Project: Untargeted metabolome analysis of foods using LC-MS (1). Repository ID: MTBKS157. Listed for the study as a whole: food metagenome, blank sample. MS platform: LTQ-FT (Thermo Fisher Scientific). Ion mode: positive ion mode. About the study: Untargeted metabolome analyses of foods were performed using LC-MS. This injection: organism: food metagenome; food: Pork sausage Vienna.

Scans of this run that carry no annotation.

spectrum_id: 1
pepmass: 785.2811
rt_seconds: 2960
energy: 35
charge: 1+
productMz: [479.280,478.351,768.158,774.247,723.714,769.263,770.863,761.670,764.670,642.439,772.346,451.156,681.032]
h: [9999,6821,1588,1055,845,655,652,416,389,383,379,367,320]

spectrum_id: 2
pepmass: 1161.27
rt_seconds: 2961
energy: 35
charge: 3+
productMz: [1978.168,1869.933,1994.430,1986.354,1857.903,1974.854,1937.264,1925.617,1992.573,1295.258,1884.081,1933.942,1254.170,1783.055,1445.230,1998.708,1839.553]
h: [9999,9179,7416,4065,3798,2739,1450,1280,1197,821,464,460,449,420,332,322,308]

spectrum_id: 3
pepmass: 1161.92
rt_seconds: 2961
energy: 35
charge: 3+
productMz: [1961.275,1976.191,1295.666,1376.631,892.314,1266.978,1134.673,1851.466,1979.017,1588.967,1274.357,775.348,1345.064,1042.828,1053.427,1296.474,1991.122,1749.772,1437.487,1143.708,1999.050,835.842,730.431,1974.083,1954.906,1114.069,1445.407,1244.518]
h: [9999,9418,4838,2324,1926,1664,1379,1262,1059,887,793,764,759,676,672,632,598,589,586,518,508,503,497,485,475,459,436,435]

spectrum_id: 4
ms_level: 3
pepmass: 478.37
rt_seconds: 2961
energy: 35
productMz: [460.306,297.153,450.233,325.081,434.258,418.319,251.188,304.230,463.261,461.419,442.263,406.353,416.368,432.296,269.227]
h: [9999,6723,2832,1335,1080,1011,1005,859,768,687,684,598,544,533,361]

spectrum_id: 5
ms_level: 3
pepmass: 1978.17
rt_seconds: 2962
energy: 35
productMz: [1947.511,1910.199,1831.769,1949.875,1935.166,1955.872,1973.670,1972.762,1971.360,1839.501,1752.897,1815.375,1854.218,1921.633,1882.343,1960.761,1681.546,1754.899,1824.037]
h: [9999,9438,5727,5117,3896,2098,1490,705,677,593,581,524,497,488,436,434,392,354,332]

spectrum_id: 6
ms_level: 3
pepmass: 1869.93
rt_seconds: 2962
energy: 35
productMz: [1865.559,1808.210,1734.906,1614.997,1830.147,1805.010,1851.483,1827.930,532.116,1786.424,1782.644,687.327,1654.289,1800.877,1852.932,1840.492,1855.043,1797.329,1711.252,1774.960,1847.060]
h: [9999,7289,4523,2795,2727,2156,2102,1848,1049,956,939,864,773,656,491,487,485,452,442,400,395]

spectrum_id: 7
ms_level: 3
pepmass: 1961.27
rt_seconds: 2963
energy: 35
productMz: [1933.008,1958.064,1916.063,1790.945,1886.380,1907.148,1953.486,1956.202,1936.739,1848.923,1850.215]
h: [9999,5624,3862,1195,730,588,538,482,392,317,307]

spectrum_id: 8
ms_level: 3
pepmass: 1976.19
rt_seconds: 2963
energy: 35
productMz: [1942.625,1959.524,1957.461,1619.705,1875.273,1956.063,1955.145,1952.525,1971.786,1806.888,1805.824,1864.242,1905.360,1945.616,1939.110]
h: [9999,1846,1608,1432,1417,1344,1301,831,811,782,694,685,453,365,327]

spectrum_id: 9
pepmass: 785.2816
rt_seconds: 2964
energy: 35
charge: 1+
productMz: [478.397,460.363,754.868]
h: [9999,310,303]

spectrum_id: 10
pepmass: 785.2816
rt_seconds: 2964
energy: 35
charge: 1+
productMz: [479.330,478.271,757.506,660.077,734.207,763.922,775.671,710.238,740.858,760.339,471.366,642.453,732.756,485.836]
h: [9999,3520,788,708,560,523,481,448,439,429,351,332,321,308]

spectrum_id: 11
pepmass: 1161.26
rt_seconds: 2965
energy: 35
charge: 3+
productMz: [1960.171,1958.755,1995.246,1993.876,1984.987,1295.185,1906.270,1953.553,1875.079,1117.248,1858.400,1383.555,1124.196,1136.645,1248.119,1978.901,1350.171,1327.526,1075.781,1051.246,1583.441,1949.584,1967.866,1974.638,1878.009,1897.220,1290.193]
h: [9999,5268,4121,2101,1520,1434,1012,974,934,703,679,675,525,508,437,431,424,410,403,377,364,358,356,352,338,311,302]

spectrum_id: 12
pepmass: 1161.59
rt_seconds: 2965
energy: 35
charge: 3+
productMz: [1907.065,1295.343,1955.103,892.094,1376.153,1266.684,1980.387,1274.325,1344.818,1179.926,1588.799,1974.258,1941.877,1114.439,985.718,1939.254,1134.617,1997.361,1992.235,1586.082,1986.362,1444.808,1238.507,1088.712,1105.387,1966.964,1007.504,949.533]
h: [9999,7402,4804,2295,2214,2016,1744,1604,1494,1230,1097,991,985,925,889,813,812,810,789,773,751,745,682,641,638,635,621,603]

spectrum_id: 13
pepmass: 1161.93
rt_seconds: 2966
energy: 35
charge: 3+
productMz: [1995.513,1295.518,1949.688,1267.127,1892.165,1921.470,1940.086,1296.242,1344.864,1134.342,1122.199,949.266,1957.485,1402.605,1135.035,1133.181,892.332,1588.757,1111.397,1376.749,1088.486,1632.391,1867.077,1446.101,1881.786,1345.492,1286.609,1960.322]
h: [9999,5034,4902,4260,3437,2700,1583,1523,1467,1424,1404,1379,1189,1103,1050,1018,1007,971,933,821,771,767,747,743,743,738,735,680]

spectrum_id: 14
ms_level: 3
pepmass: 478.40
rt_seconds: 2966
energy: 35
productMz: [460.362,297.246,450.341,405.297,304.211,325.129,434.246,299.343,253.600,279.089,404.651,251.220,347.464,461.312,416.269,432.355]
h: [9999,4782,2895,2208,1709,1051,1009,717,637,632,495,461,444,419,370,336]

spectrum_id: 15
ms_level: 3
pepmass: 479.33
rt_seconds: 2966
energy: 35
productMz: [461.407,451.392,305.205,298.068,344.275,195.710,312.303,204.171,326.270,236.464,279.333,406.437,464.101,270.035,433.152,299.302,419.290]
h: [9999,4731,3916,2269,1291,1130,806,721,584,491,485,477,455,410,393,386,366]

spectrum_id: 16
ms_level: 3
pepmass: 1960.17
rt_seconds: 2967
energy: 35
productMz: [1940.652,1889.821,1951.579,1884.033,1931.032,1953.645,1886.513,1758.399,1937.052,1916.889,1607.483,1954.694,1584.530]
h: [9999,4284,4174,3176,2981,2040,1966,588,522,438,430,380,325]

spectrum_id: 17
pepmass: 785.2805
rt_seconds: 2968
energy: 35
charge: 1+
productMz: [478.267,767.284]
h: [9999,372]

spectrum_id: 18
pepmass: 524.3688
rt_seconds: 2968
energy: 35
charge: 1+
productMz: [506.411,184.049]
h: [9999,1636]

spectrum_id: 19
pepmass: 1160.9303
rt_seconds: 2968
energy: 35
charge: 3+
productMz: [1826.319,1968.566,1996.684,1994.989,1295.214,1588.555,1145.365,1233.906,1375.986,1943.328,892.361,1295.916,1949.993,1875.901,1976.729,1912.455,1940.779,730.489,1186.026,1995.590,1134.949,1376.957,1245.510,1813.504,1632.373,1973.201,1232.095,1469.986]
h: [9999,8417,6381,5502,5468,4973,3496,2375,2303,2224,1830,1700,1673,1642,1539,1514,1161,1158,1140,1130,1092,1089,1075,982,965,884,817,801]

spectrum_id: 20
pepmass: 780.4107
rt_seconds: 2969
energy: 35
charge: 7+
productMz: [1987.826,1989.837,1932.031,763.885,824.368,1995.661,937.492,721.995,755.414,792.169,754.713,908.231,834.844,1975.938,981.129,757.268,1215.140,1922.910,769.626,796.114,667.815,1953.002,673.244,715.924,719.999,868.119,875.458,753.272]
h: [9999,5302,3645,3542,3383,3259,2600,2084,2016,1717,1705,1694,1680,1597,1595,1484,1365,1322,1297,1272,1268,1265,1263,1235,1222,1182,1131,1130]

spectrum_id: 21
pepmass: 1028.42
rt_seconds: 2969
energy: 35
productMz: [943.334,1010.185,947.553,962.414,819.126,991.172,957.137,996.462,696.461,863.978,986.277,802.292,419.340,657.547,779.370,953.709,865.610,913.816,699.405,756.584,927.045,975.396,949.389,489.450,800.129,694.308,603.227,942.246]
h: [9999,8471,4318,4155,3503,3298,3098,2971,2905,2822,2666,1922,1885,1786,1722,1686,1478,1478,1376,1355,1339,979,925,823,820,763,735,532]

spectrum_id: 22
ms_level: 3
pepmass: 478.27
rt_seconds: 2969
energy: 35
productMz: [460.337,296.995,450.367,463.222,418.461,405.297,406.320,402.394,449.117,239.437,434.578,313.306,398.220]
h: [9999,4187,3591,1774,989,980,742,646,464,432,395,352,316]

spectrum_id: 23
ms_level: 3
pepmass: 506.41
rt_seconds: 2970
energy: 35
productMz: [447.327,488.320,311.581]
h: [9999,660,635]

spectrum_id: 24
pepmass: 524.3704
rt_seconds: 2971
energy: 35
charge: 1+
productMz: [506.409,184.065,438.271,437.467]
h: [9999,1367,395,366]

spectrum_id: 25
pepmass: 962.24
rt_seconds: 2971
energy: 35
productMz: [944.694,550.642,948.456,717.854,418.303,917.472,250.301,898.662,864.155,733.741,672.443]
h: [9999,8861,8627,7904,5473,4030,3420,3300,2754,2585,2424]

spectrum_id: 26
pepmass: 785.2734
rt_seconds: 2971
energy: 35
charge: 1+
productMz: [755.155,757.101,737.459,759.986,673.095,761.385,478.174,770.570,557.358,769.191,479.439,775.729,721.951,488.286,480.447,742.949,320.974,642.327,748.024,666.554,740.540,569.449,680.407,777.647,367.339,413.013,707.059,505.467]
h: [9999,9232,6371,6362,6030,4653,4567,3899,3891,3740,2788,2622,2475,2418,2254,2129,1932,1838,1781,1771,1739,1472,1213,1202,1041,973,817,615]

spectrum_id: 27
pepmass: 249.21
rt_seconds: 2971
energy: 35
productMz: [172.954,114.866,230.942,207.999,174.931,116.980,225.792,207.115,240.006]
h: [9999,2431,2201,1710,896,506,369,363,335]

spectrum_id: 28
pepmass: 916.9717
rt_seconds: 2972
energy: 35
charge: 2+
productMz: [1246.619,778.420,587.527,902.687,956.348,1775.582,1146.883,931.392,986.674,1209.624,588.434,822.198,870.601,1088.236,569.354,1247.293,770.394,873.502,1443.091,848.439,1360.032,758.646,874.727,887.236,1024.107,1175.512,1228.662,1247.945]
h: [9999,5454,4624,4555,4482,4301,3603,3471,3364,3159,3020,3012,2888,2854,2771,2771,2636,2507,2401,2285,2198,2129,2113,2055,1919,1878,1861,1694]

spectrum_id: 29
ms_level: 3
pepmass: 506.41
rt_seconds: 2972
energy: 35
productMz: [447.276,311.148,259.265,163.025,419.158,459.230]
h: [9999,1245,551,502,378,313]

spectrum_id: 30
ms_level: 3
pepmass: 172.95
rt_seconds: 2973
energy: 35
productMz: [116.676,97.084,58.993]
h: [9999,2588,1610]

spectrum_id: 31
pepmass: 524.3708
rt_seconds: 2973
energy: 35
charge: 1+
productMz: [506.450,183.990,437.683]
h: [9999,976,538]

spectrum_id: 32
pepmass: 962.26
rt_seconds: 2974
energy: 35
productMz: [911.726,802.749,513.085,561.359,937.412,593.249,762.411,614.165,912.708,831.630,880.060,792.597,548.001,829.223,598.745,819.693,954.430]
h: [9999,9989,6215,5961,5849,5712,4694,3967,3022,2580,2462,2355,2163,2093,1733,1609,1510]

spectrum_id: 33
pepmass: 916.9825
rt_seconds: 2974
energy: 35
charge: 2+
productMz: [1246.825,587.403,885.860,778.497,899.211,891.346,1038.158,1022.589,904.786,963.169,848.421,1175.537,1555.738,788.276,1092.778,1005.819,1046.497,939.530,935.810,958.085,812.834,658.433,774.171,873.328,588.773,1164.640,712.325,1155.340]
h: [9999,7270,6049,5468,5122,4179,3740,3718,2937,2890,2795,2597,2320,2245,2215,2088,2074,2051,1931,1828,1660,1571,1476,1337,1290,1172,1163,1082]

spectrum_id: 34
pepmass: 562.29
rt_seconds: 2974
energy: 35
productMz: [473.131,455.163,547.337,545.681,544.231,536.098,502.151,524.013,537.533,239.045,515.867,429.259,445.313]
h: [9999,3064,2002,1167,1160,835,691,674,598,499,474,409,377]

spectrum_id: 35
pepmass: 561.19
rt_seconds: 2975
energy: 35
productMz: [543.186,542.375,552.006,505.326,551.263,524.737,493.107,390.042,497.391,400.149,456.967,517.423,546.143,519.466,528.306,182.097,534.961,394.099,539.373,317.300,491.488,463.063,308.118,207.145,363.303,532.012,441.435,414.405]
h: [9999,9794,8715,7885,7187,7065,6728,5859,5693,5180,4814,4582,4502,4404,3635,3210,3115,2951,2771,2422,2304,2296,2162,1963,1963,1905,1791,1525]

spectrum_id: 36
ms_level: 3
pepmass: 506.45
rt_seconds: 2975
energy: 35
productMz: [447.282,470.213,475.582,249.314,278.248,488.283,180.919]
h: [9999,940,902,759,662,602,402]

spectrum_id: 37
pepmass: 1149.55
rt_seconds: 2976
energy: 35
productMz: [1134.771,1125.692,1056.960,936.449,990.767,960.420,694.469,649.308,1121.139,799.301,793.123]
h: [9999,5532,4580,3945,2135,1804,1131,950,877,451,425]

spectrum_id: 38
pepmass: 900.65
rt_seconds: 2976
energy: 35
productMz: [873.267,713.114,854.303,603.520,819.865,769.433,748.586,842.157,883.056,882.377,865.329,330.942,873.965,506.079,751.912,781.740,707.950,858.711,497.442,838.466,825.606,686.412,472.830,444.487,755.490,864.644,750.035,840.458]
h: [9999,7485,6977,6567,5981,5180,4336,3938,3647,3501,3149,2683,2527,2480,2450,2383,2191,2142,1908,1810,1439,1209,1022,950,926,880,783,640]

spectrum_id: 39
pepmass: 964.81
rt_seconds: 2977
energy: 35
productMz: [854.954,845.940,759.441,841.478,947.578,953.828,461.071,928.580,858.735,781.535,616.489]
h: [9999,8129,6542,5180,5175,5151,2868,1797,1296,665,600]

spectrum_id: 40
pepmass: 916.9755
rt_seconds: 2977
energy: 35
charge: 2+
productMz: [1246.644,964.972,778.552,899.201,902.521,995.209,587.278,972.413,848.448,1175.866,829.462,585.257,787.568,658.475,1247.674,1442.711,777.039,931.477,1102.202,769.307,750.979,857.414,1156.451,1228.652,1387.508,779.253,959.539,903.760]
h: [9999,5019,4895,4731,3962,3894,3361,2971,2907,2802,2492,2383,2302,2099,1778,1770,1763,1642,1548,1517,1507,1504,1485,1466,1418,1399,1394,1359]

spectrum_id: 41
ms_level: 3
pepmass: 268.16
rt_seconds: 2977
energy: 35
productMz: [212.053,252.186]
h: [9999,662]

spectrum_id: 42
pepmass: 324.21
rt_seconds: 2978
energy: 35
productMz: [268.167,212.228]
h: [9999,331]

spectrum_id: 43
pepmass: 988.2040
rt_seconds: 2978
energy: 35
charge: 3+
productMz: [1994.111,945.587,1968.048,946.221,1073.519,1933.592,1993.147,1203.173,1792.763,1981.325,1022.993,1058.594,1987.003,1982.986,1972.086,1915.043,1074.502,1203.913,1098.149,1318.643,1178.440,1087.112,1124.749,1977.288,1914.105,1082.345,429.297,896.064]
h: [9999,8354,5000,4758,4716,4658,4345,4130,4035,2873,2695,2639,2268,2197,2168,1913,1797,1631,1488,1413,1366,1332,1257,1238,1132,1121,1046,1021]

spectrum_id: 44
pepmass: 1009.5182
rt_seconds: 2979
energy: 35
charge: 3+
productMz: [1921.574,1872.708,1980.604,1981.264,1977.921,1969.674,1109.295,1111.646,1033.086,1045.241,942.608,970.410,1996.900,1087.379,1989.592,1894.571,1288.305,1970.716,1962.901,1957.181,1312.208,1226.445,909.201,1846.145,1975.324,1854.049,977.467,1966.265]
h: [9999,9945,8808,5502,5434,4108,4101,3794,3723,3437,3364,2739,2639,2566,2419,2018,1954,1712,1656,1621,1584,1260,1115,1057,1017,980,909,812]

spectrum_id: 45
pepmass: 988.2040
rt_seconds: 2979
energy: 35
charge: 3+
productMz: [1968.754,945.517,1995.583,1203.140,1073.519,1100.427,1921.483,957.352,1092.770,1040.179,1918.019,1830.433,1980.906,1055.634,1990.604,1857.823,1976.648,1332.903,1086.648,1999.418,1983.429,768.144,1895.158,922.863,1387.677,1987.410,867.779,706.427]
h: [9999,6821,5571,5004,3083,2668,2219,2176,2071,1872,1706,1062,1053,974,821,759,756,721,673,656,598,571,563,549,544,525,518,514]

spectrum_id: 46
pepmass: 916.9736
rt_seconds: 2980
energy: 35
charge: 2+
productMz: [1246.652,1442.769,587.386,933.697,964.936,848.489,612.445,829.909,834.544,977.972,857.666,902.300,1245.951,1071.571,757.154,883.688,1082.629,873.488,813.130,831.892,1105.645,802.181,898.846,821.851,1106.772,778.612,1112.358,1202.717]
h: [9999,4394,4250,3877,3549,3440,3181,2907,2900,2734,2710,2605,2602,2477,2466,2352,2215,2168,2132,2118,2099,2035,1963,1911,1855,1832,1809,1778]

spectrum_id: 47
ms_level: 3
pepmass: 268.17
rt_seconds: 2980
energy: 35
productMz: [212.048,252.185]
h: [9999,485]

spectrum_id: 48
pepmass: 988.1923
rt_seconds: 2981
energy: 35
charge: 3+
productMz: [1953.894,945.638,1073.724,1203.398,1891.988,1985.372,1966.371,1973.099,1952.489,1937.675,1994.057,946.588,1267.905,1020.406,1100.612,1194.299,1947.656,1318.844,1058.080,957.890,1898.660,1074.677,1146.953,941.591,1071.577,936.412,1238.525,929.696]
h: [9999,9960,9291,7602,5986,5537,3652,2790,2666,2612,2296,2295,1680,1587,1462,1356,1252,1175,1117,1058,931,926,882,866,797,704,698,659]

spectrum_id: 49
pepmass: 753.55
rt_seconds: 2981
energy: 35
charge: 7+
productMz: [818.204,1985.514,934.287,767.562,1949.332,821.397,846.439,843.940,887.366,717.937,905.379,1935.845,573.761,684.440,864.261,796.224,677.977,810.117,698.358,735.172,822.483,787.436,735.975,842.549,633.131,930.698,1958.123,660.864]
h: [9999,9032,8095,7289,7128,6030,4631,3972,3950,3398,2376,2173,2066,2009,1920,1767,1712,1490,1460,1454,1442,1344,1227,1214,1191,1157,1138,1110]

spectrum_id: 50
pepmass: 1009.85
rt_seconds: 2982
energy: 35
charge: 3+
productMz: [1997.350,942.552,1033.031,943.197,1104.927,1160.539,933.812,1967.260,1112.389,1124.097,912.455,1253.293,1956.101,1134.205,1126.094,1938.989,1100.248,1743.696,1954.769,723.889,1233.494,1971.471,998.410,997.586,835.354,1085.649,1949.560,1925.487]
h: [9999,9096,6000,5532,4148,3274,3029,2457,2086,1916,1894,1861,1766,1620,1389,1319,1302,1240,1222,1058,1038,1016,1003,959,951,944,875,808]

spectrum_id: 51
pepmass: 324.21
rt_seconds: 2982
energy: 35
productMz: [268.147]
h: [9999]
